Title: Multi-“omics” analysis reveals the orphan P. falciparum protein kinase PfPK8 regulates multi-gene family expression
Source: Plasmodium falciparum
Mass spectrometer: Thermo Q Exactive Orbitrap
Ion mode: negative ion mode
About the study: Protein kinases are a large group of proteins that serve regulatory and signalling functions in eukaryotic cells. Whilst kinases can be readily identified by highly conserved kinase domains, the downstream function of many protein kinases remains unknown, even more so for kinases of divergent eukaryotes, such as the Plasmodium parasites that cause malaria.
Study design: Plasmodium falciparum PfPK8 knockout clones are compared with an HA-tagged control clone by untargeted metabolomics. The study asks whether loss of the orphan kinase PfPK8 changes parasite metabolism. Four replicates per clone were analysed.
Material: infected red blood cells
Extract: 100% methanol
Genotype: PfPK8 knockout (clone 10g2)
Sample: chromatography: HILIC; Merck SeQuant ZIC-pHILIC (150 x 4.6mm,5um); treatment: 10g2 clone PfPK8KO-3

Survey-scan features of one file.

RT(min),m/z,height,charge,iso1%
4.17,255.269,3.3e5,-,-
4.17,269.176,2.8e5,-,-
4.17,283.206,2.3e5,-,-
4.17,641.530,2.3e5,-,-
4.17,726.509,2.2e5,-,-
4.17,112.977,1.9e5,-,-
4.17,655.516,1.8e5,-,-
4.17,281.216,1.8e5,-,-
4.17,651.521,1.8e5,-,-
4.17,685.506,1.7e5,-,-
4.17,226.164,1.6e5,-,-
4.17,684.462,1.6e5,-,-
4.17,401.291,1.4e5,-,-
4.17,259.192,7.6e4,-,-
4.17,90.950,6.8e4,-,-
4.17,849.539,5.7e4,-,-
4.17,272.158,5.5e4,-,-
4.17,91.064,5.1e4,-,-
4.19,197.118,2.2e5,-,-
4.19,90.953,1.6e5,-,-
4.19,257.212,1.5e5,-,-
4.19,313.165,1.4e5,-,-
4.19,803.565,1.4e5,-,-
4.19,94.067,1.2e5,-,-
4.19,250.144,1.1e5,-,-
4.19,273.135,6.9e4,-,-
4.20,733.502,1.2e5,-,-
4.20,214.145,1.2e5,-,-
4.20,193.100,6.8e4,-,-
4.20,315.254,6.0e4,-,-
4.22,271.155,5.1e5,-,-
4.22,646.614,5.0e5,-,-
4.22,91.177,5.0e5,-,-
4.22,91.022,3.9e5,-,-
4.22,805.582,3.6e5,-,-
4.22,728.525,2.7e5,-,-
4.22,985.748,2.3e5,-,-
4.22,835.596,2.2e5,-,-
4.22,91.289,2.2e5,-,-
4.22,609.475,2.1e5,-,-
4.22,731.543,1.9e5,-,-
4.22,163.123,1.7e5,-,-
4.22,91.174,1.7e5,-,-
4.22,1009.746,1.5e5,1,94
4.22,443.248,1.5e5,-,-
4.22,261.647,5.8e4,-,-
4.23,823.587,5.1e5,-,-
4.23,768.551,3.6e5,-,-
4.23,723.505,2.4e5,-,-
4.23,279.124,2.0e5,-,-
4.23,623.490,1.3e5,-,-
4.23,94.291,1.2e5,-,-
4.23,301.202,1.0e5,-,-
4.23,88.286,7.8e4,-,-
4.23,851.614,7.0e4,-,-
4.23,582.510,6.5e4,-,-
4.23,367.358,6.5e4,-,-
4.23,245.139,6.3e4,-,-
4.23,239.034,5.2e4,-,-
4.25,808.574,2.9e5,1,43
4.25,255.160,2.8e5,-,-
4.25,778.571,2.2e5,-,-
4.25,719.536,1.5e5,-,-
4.25,613.502,1.2e5,-,-
4.25,201.150,6.7e4,-,-
4.25,242.058,6.0e4,-,-
4.26,399.250,2.8e5,-,-
4.26,253.144,2.4e5,-,-
4.26,336.327,1.8e5,-,-
4.26,243.196,1.6e5,-,-
4.26,87.045,1.5e5,-,-
4.26,644.599,1.3e5,-,-
4.26,115.040,1.3e5,-,-
4.26,187.134,1.2e5,-,-
4.26,183.139,7.8e4,-,-
4.26,593.516,5.3e4,-,-
4.28,522.284,3.2e5,1,34
4.28,780.539,2.6e5,1,55
4.28,700.501,1.9e5,-,-
4.28,648.627,1.6e5,-,-
4.28,255.277,1.4e5,-,-
4.29,413.197,2.7e5,-,-
4.29,112.978,1.9e5,-,-
4.29,283.237,1.9e5,-,-
4.29,287.186,1.3e5,-,-
4.29,690.502,1.2e5,-,-
4.29,763.506,1.1e5,-,-
4.29,652.523,1.0e5,-,-
4.29,759.515,8.9e4,-,-
4.29,395.244,6.9e4,-,-
4.29,355.249,5.2e4,-,-
4.29,297.170,5.1e4,-,-
4.31,619.289,1.6e5,-,-
4.31,183.103,1.5e5,-,-
4.31,94.291,1.0e5,-,-
4.32,984.735,1.4e5,-,-
4.32,595.289,1.3e5,-,-
4.32,520.268,1.2e5,-,-
4.32,371.218,6.0e4,-,-
4.34,357.301,4.6e5,-,-
4.34,313.238,4.2e5,1,26
4.34,156.116,3.0e5,-,-
4.34,233.155,2.9e5,-,-
4.34,179.057,2.7e5,-,-
4.34,598.308,2.2e5,-,-
4.34,237.080,1.8e5,-,-
4.34,405.313,1.2e5,-,-
4.34,139.113,1.0e5,-,-
4.34,986.750,5.2e4,-,-
4.35,255.261,4.5e5,1,10
4.35,283.297,4.1e5,1,11
4.35,241.144,2.8e5,-,-
4.35,301.166,2.1e5,-,-
4.35,703.512,1.6e5,-,-
4.35,686.475,1.2e5,-,-
4.35,281.281,1.1e5,-,-
4.35,231.160,1.1e5,-,-
4.35,273.171,1.0e5,-,-
4.35,886.553,9.7e4,-,-
4.35,692.621,5.8e4,-,-
4.35,165.031,5.5e4,-,-
4.35,299.259,5.1e4,-,-
4.37,221.082,3.9e5,-,-
4.37,112.994,2.6e5,-,-
4.37,283.223,2.4e5,-,-
4.37,832.575,1.6e5,-,-
4.37,453.335,1.2e5,-,-
4.37,211.134,1.2e5,-,-
4.37,155.108,1.1e5,-,-
4.37,679.505,1.1e5,-,-
4.37,297.082,6.0e4,-,-
4.37,223.052,5.9e4,-,-
4.38,358.304,1.5e5,-,-
4.38,769.561,1.1e5,-,-
4.38,296.296,1.1e5,-,-
4.38,758.571,1.1e5,-,-
4.40,177.092,3.6e5,-,-
4.40,159.066,2.4e5,-,-
4.40,117.056,2.2e5,-,-
4.40,229.181,1.5e5,-,-
4.40,601.327,1.3e5,-,-
4.40,572.292,1.2e5,-,-
4.40,311.099,1.2e5,-,-
4.40,282.280,1.1e5,-,-
4.40,231.124,1.0e5,-,-
4.40,809.578,1.0e5,-,-
4.40,177.121,9.1e4,-,-
4.40,88.286,6.9e4,-,-
4.40,227.140,5.5e4,-,-
4.41,255.255,2.7e5,-,-
4.41,91.022,2.3e5,-,-
4.41,735.530,8.9e4,-,-
4.43,254.249,1.0e5,-,-
4.44,571.289,3.9e5,-,-
4.44,219.175,1.8e5,-,-
4.44,85.029,1.5e5,-,-
4.44,612.492,8.0e4,-,-
4.46,280.265,3.6e5,-,-
4.46,173.118,1.9e5,-,-
4.46,285.135,9.7e4,-,-
4.48,208.061,4.9e5,-,-
4.48,149.108,2.9e5,-,-
4.48,187.007,2.1e5,-,-
4.48,211.098,1.3e5,-,-
4.49,224.093,2.7e5,-,-
4.49,283.238,1.7e5,-,-
4.49,125.097,1.5e5,-,-
4.49,99.045,1.2e5,-,-
4.49,164.072,1.2e5,-,-
4.49,170.113,9.7e4,-,-
4.49,820.734,7.9e4,-,-
4.51,299.223,4.8e5,1,19
4.51,243.124,4.6e5,1,9
4.51,153.092,9.1e4,-,-
4.51,286.273,8.9e4,-,-
4.52,311.140,1.1e5,-,-
4.52,217.144,1.0e5,-,-
4.52,526.295,9.3e4,-,-
4.52,341.233,8.4e4,-,-
4.52,149.609,7.6e4,-,-
4.54,255.210,1.7e5,-,-
4.54,215.165,1.3e5,-,-
4.54,103.040,7.7e4,-,-
4.55,163.076,2.8e5,-,-
4.55,226.181,2.4e5,-,-
4.55,327.217,9.4e4,-,-
4.55,727.517,8.8e4,-,-
4.57,227.129,2.9e5,-,-
4.57,89.024,1.9e5,-,-
4.57,89.043,1.0e5,-,-
4.57,163.105,9.2e4,-,-
4.57,671.465,8.4e4,-,-
4.57,690.503,8.3e4,-,-
4.57,874.677,8.2e4,-,-
4.57,277.144,8.1e4,-,-
4.57,255.124,7.6e4,-,-
4.58,91.022,2.0e5,-,-
4.58,284.114,9.4e4,-,-
4.58,121.041,7.1e4,-,-
4.60,259.155,8.4e4,-,-
4.62,255.204,2.8e5,-,-
4.62,283.231,2.7e5,-,-
4.62,112.978,2.4e5,-,-
4.62,500.279,1.1e5,-,-
4.62,271.119,8.8e4,-,-
4.62,824.593,8.3e4,-,-
4.63,255.255,2.3e5,-,-
4.63,271.167,1.8e5,-,-
4.63,90.953,9.3e4,-,-
4.63,809.577,8.7e4,-,-
4.63,583.346,8.4e4,-,-
4.63,391.754,8.1e4,-,-
4.63,405.263,7.2e4,-,-
4.65,277.156,8.2e4,-,-
4.66,243.180,1.7e5,-,-
4.66,686.478,7.2e4,-,-
4.66,483.273,6.6e4,-,-
4.68,229.108,4.0e5,-,-
4.68,142.100,3.9e5,-,-
4.68,584.357,2.3e5,1,38
4.68,255.198,2.2e5,-,-
4.68,580.326,9.2e4,-,-
4.68,758.502,8.5e4,-,-
4.69,478.294,2.7e5,1,33
4.69,582.341,2.3e5,-,-
4.69,245.139,1.4e5,-,-
4.69,476.278,1.3e5,-,-
4.69,201.150,1.2e5,-,-
4.69,286.211,1.2e5,-,-
4.69,257.103,9.5e4,-,-
4.69,851.616,8.6e4,-,-
4.69,111.082,7.5e4,-,-
4.71,480.310,1.9e5,-,-
4.71,159.103,1.5e5,-,-
4.71,203.129,1.4e5,-,-
4.71,474.263,1.1e5,-,-
4.71,169.087,8.5e4,-,-
4.71,268.082,8.0e4,-,-
4.71,697.481,7.5e4,-,-
4.71,255.276,5.7e4,-,-
4.72,207.012,3.7e5,1,11
4.72,448.307,1.9e5,-,-
4.72,391.285,1.4e5,-,-
4.72,294.179,1.2e5,-,-
4.72,94.291,8.0e4,-,-
4.72,464.314,6.9e4,-,-
4.74,213.113,3.8e5,-,-
4.74,112.994,2.9e5,-,-
4.74,540.331,2.2e5,-,-
4.74,255.211,1.6e5,-,-
4.74,156.098,1.2e5,-,-
4.74,568.362,1.0e5,-,-
4.75,556.326,4.4e5,1,28
4.75,145.087,1.6e5,-,-
4.75,255.113,1.2e5,-,-
4.75,99.045,1.1e5,-,-
4.77,178.051,4.4e5,-,-
4.77,135.092,4.4e5,-,-
4.77,243.171,3.1e5,-,-
4.77,542.347,2.4e5,-,-
4.77,154.087,2.3e5,-,-
4.77,526.317,2.3e5,1,30
4.77,214.145,1.7e5,-,-
4.77,189.113,1.6e5,-,-
4.77,313.202,1.4e5,-,-
4.77,331.188,1.3e5,-,-
4.77,336.654,8.4e4,-,-
4.77,105.038,8.2e4,-,-
4.77,112.998,6.8e4,-,-
4.79,237.125,4.6e5,-,-
4.79,128.084,3.9e5,-,-
4.79,357.648,1.8e5,-,-
4.79,228.161,1.7e5,-,-
4.79,97.066,1.7e5,-,-
4.79,187.134,1.6e5,-,-
4.79,299.187,1.6e5,-,-
4.79,217.108,1.6e5,-,-
4.79,330.204,1.5e5,-,-
4.79,213.077,1.4e5,-,-
4.79,231.124,1.4e5,-,-
4.79,648.337,1.2e5,-,-
4.79,300.192,1.2e5,-,-
4.79,254.103,1.2e5,-,-
4.79,512.301,1.1e5,-,-
4.79,674.317,1.1e5,-,-
4.79,178.097,1.1e5,-,-
4.79,155.072,1.0e5,-,-
4.79,227.093,9.9e4,-,-
4.79,113.061,7.5e4,-,-
4.79,88.286,5.8e4,-,-
4.80,597.386,4.7e5,1,35
4.80,296.797,4.3e5,-,-
4.80,536.237,4.2e5,-,-
4.80,431.251,4.1e5,1,31
4.80,272.162,4.0e5,-,-
4.80,199.098,3.7e5,-,-
4.80,408.226,3.4e5,-,-
4.80,121.076,3.2e5,-,-
4.80,483.318,3.2e5,-,-
4.80,381.178,3.2e5,2,44
4.80,438.236,3.2e5,-,-
4.80,411.274,3.1e5,2,57
4.80,413.241,3.1e5,1,25
4.80,356.219,3.0e5,-,-
4.80,384.845,2.8e5,3,61
4.80,241.144,2.7e5,-,-
4.80,114.069,2.7e5,-,-
4.80,254.698,2.7e5,-,-
4.80,394.210,2.7e5,-,-
4.80,311.130,2.5e5,-,-
4.80,525.236,2.4e5,-,-
4.80,257.139,2.3e5,-,-
4.80,623.269,2.3e5,-,-
4.80,213.161,2.3e5,-,-
4.80,286.177,2.2e5,-,-
4.80,238.072,2.2e5,-,-
4.80,596.402,2.1e5,-,-
4.80,470.225,2.1e5,-,-
4.80,343.662,2.0e5,-,-
4.80,241.648,1.9e5,-,-
4.80,193.051,1.8e5,-,-
4.80,171.066,1.7e5,-,-
4.80,761.357,1.7e5,-,-
4.80,112.979,1.7e5,-,-
4.80,423.226,1.7e5,-,-
4.80,203.092,1.5e5,-,-
4.80,189.077,1.5e5,-,-
4.80,127.076,1.5e5,-,-
4.80,285.171,1.4e5,-,-
4.80,669.336,1.4e5,-,-
4.80,467.325,1.4e5,-,-
4.80,241.108,1.4e5,-,-
4.80,107.061,1.3e5,-,-
4.80,479.206,1.3e5,-,-
4.80,143.035,1.3e5,-,-
4.80,590.295,1.2e5,-,-
4.80,240.088,1.1e5,-,-
4.80,509.747,1.0e5,-,-
4.80,155.035,1.0e5,-,-
4.80,141.056,9.8e4,-,-
4.80,211.607,9.8e4,-,-
4.80,169.051,9.3e4,-,-
4.80,259.119,9.0e4,-,-
4.82,688.332,4.1e5,1,44
4.82,369.251,4.0e5,-,-
4.82,143.071,3.9e5,-,-
4.82,1096.474,3.6e5,-,-
4.82,187.061,3.5e5,-,-
4.82,241.156,3.4e5,-,-
4.82,599.305,2.9e5,-,-
4.82,407.280,2.8e5,-,-
4.82,145.051,2.8e5,-,-
4.82,715.468,2.8e5,-,-
4.82,242.139,2.8e5,-,-
4.82,264.117,2.6e5,-,-
4.82,424.221,2.3e5,-,-
4.82,665.327,2.3e5,-,-
4.82,763.363,2.2e5,-,-
4.82,228.124,2.1e5,-,-
4.82,271.155,2.1e5,-,-
4.82,157.051,2.1e5,-,-
4.82,366.215,1.9e5,-,-
4.82,585.289,1.8e5,-,-
4.82,306.077,1.6e5,-,-
4.82,725.327,1.6e5,2,88
4.82,241.119,1.6e5,-,-
4.82,386.230,1.3e5,-,-
4.82,660.280,1.3e5,-,-
4.82,484.303,1.3e5,-,-
4.82,483.216,1.3e5,-,-
4.82,356.160,1.3e5,-,-
4.82,575.293,1.2e5,-,-
4.82,357.203,1.2e5,-,-
4.82,175.098,9.4e4,-,-
4.82,391.152,9.3e4,-,-
4.82,245.103,9.1e4,-,-
4.83,440.251,2.9e5,-,-
4.83,445.700,2.5e5,2,62
4.83,892.407,2.1e5,1,49
4.83,227.140,1.3e5,-,-
4.83,230.140,1.2e5,-,-
4.83,716.305,1.1e5,-,-
4.83,208.111,9.8e4,-,-
4.83,369.189,9.1e4,-,-
4.83,666.339,8.7e4,-,-
4.83,426.236,8.7e4,-,-
4.85,170.082,1.3e5,-,-
4.85,113.024,1.2e5,-,-
4.85,215.140,8.8e4,-,-
4.86,112.978,2.4e5,-,-
4.86,165.019,1.5e5,-,-
4.86,87.045,1.4e5,-,-
4.86,254.249,7.4e4,-,-
4.86,642.312,6.5e4,-,-
4.89,190.054,2.5e5,-,-
4.89,152.072,1.4e5,-,-
4.89,894.589,6.6e4,-,-
4.89,211.145,6.6e4,-,-
4.89,698.480,5.7e4,-,-
4.91,169.098,2.0e5,-,-
